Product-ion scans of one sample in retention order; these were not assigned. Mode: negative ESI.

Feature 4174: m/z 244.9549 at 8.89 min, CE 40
142.925   1000 | 244.955   504 | 129.915   55

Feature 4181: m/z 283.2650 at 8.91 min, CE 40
283.265   1000 | 150.875   5

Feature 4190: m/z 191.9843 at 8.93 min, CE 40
59.014   1000 | 107.927   59

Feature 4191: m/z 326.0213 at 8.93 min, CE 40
149.061   1000 | 105.071   113 | 174.818   109 | 156.171   99

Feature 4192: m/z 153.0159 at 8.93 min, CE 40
133.010   1000 | 153.016   248 | 129.906   64 | 105.070   62 | 101.136   58

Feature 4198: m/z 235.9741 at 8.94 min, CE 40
59.014   1000 | 191.985   81 | 235.974   46

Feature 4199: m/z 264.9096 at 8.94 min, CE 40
133.009   1000 | 142.925   953 | 264.911   903 | 220.901   489 | 80.964   328 | 168.097   273 | 59.907   257

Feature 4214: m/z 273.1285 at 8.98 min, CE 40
235.940   1000 | 96.945   827 | 236.714   802 | 80.737   785 | 97.670   744 | 73.958   721

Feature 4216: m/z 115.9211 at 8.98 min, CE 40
115.921   1000 | 99.926   400

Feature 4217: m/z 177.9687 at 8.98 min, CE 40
59.014   1000

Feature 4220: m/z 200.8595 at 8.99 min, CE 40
99.926   1000 | 200.860   681 | 59.014   75 | 100.926   41

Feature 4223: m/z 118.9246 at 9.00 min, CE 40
118.925   1000 | 101.924   71 | 99.926   18 | 101.931   14 | 80.969   9 | 101.138   9 | 99.951   8

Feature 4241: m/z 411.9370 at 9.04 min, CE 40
59.014   1000 | 368.725   484 | 142.966   482 | 143.096   425

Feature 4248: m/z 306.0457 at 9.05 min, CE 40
74.695   1000 | 99.888   974 | 149.776   969 | 241.573   941 | 55.790   927 | 73.727   887 | 69.389   854

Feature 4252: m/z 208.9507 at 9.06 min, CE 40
178.912   1000 | 59.014   447 | 208.950   364 | 107.927   359 | 55.990   218 | 81.029   214

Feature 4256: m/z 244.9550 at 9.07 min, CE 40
142.925   1000 | 244.955   509 | 143.926   107 | 127.954   51

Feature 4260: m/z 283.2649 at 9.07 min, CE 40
283.265   1000 | 270.190   5

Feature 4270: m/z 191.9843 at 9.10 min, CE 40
59.014   1000 | 107.927   44

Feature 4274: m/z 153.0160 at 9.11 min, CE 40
133.009   1000 | 153.016   245 | 128.460   98 | 63.587   83 | 56.040   82 | 52.404   79

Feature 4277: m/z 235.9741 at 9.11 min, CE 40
59.014   1000 | 191.984   72 | 235.974   45

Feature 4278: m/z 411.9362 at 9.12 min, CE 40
235.974   1000 | 59.014   991 | 345.968   581 | 212.074   578 | 302.290   544

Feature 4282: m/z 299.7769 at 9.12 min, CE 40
199.852   1000 | 299.777   978 | 241.566   345 | 170.988   271 | 88.602   261

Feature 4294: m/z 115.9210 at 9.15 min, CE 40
115.921   1000 | 99.926   401

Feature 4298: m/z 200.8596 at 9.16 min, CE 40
99.926   1000 | 200.860   709 | 59.014   68

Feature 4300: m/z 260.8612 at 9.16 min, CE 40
130.018   1000 | 142.926   732 | 260.863   445 | 242.851   380 | 131.015   332 | 129.022   324 | 217.036   220 | 243.032   134 | 150.052   101

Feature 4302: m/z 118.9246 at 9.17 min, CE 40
118.925   1000 | 101.924   86 | 99.926   25 | 72.876   11

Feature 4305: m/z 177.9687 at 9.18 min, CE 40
59.014   1000 | 90.924   44

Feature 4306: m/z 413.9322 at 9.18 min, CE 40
227.758   1000 | 59.014   997 | 244.513   832 | 249.923   820 | 113.578   762 | 53.602   752 | 52.758   732

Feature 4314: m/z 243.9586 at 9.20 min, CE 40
142.925   1000 | 243.959   369 | 141.929   329 | 143.926   126 | 167.102   75

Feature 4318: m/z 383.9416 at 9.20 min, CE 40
59.014   1000 | 235.974   513 | 302.290   312 | 177.966   241 | 53.999   173 | 56.062   165

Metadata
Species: Mus musculus
Instrument: Thermo Q Exactive HF hybrid Orbitrap
Preparation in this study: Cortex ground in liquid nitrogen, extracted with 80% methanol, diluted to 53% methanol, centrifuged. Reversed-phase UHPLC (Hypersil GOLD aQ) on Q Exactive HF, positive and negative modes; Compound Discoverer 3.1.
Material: anterior cingulate cortex
Genotype: wild type
Strain: C57 (wild-type control for Shank3b)
Sample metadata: treatment: WT
Study: Metabolic analysis of Anterior Cingulate Cortex in two Autism Spectrum Disorder mouse models
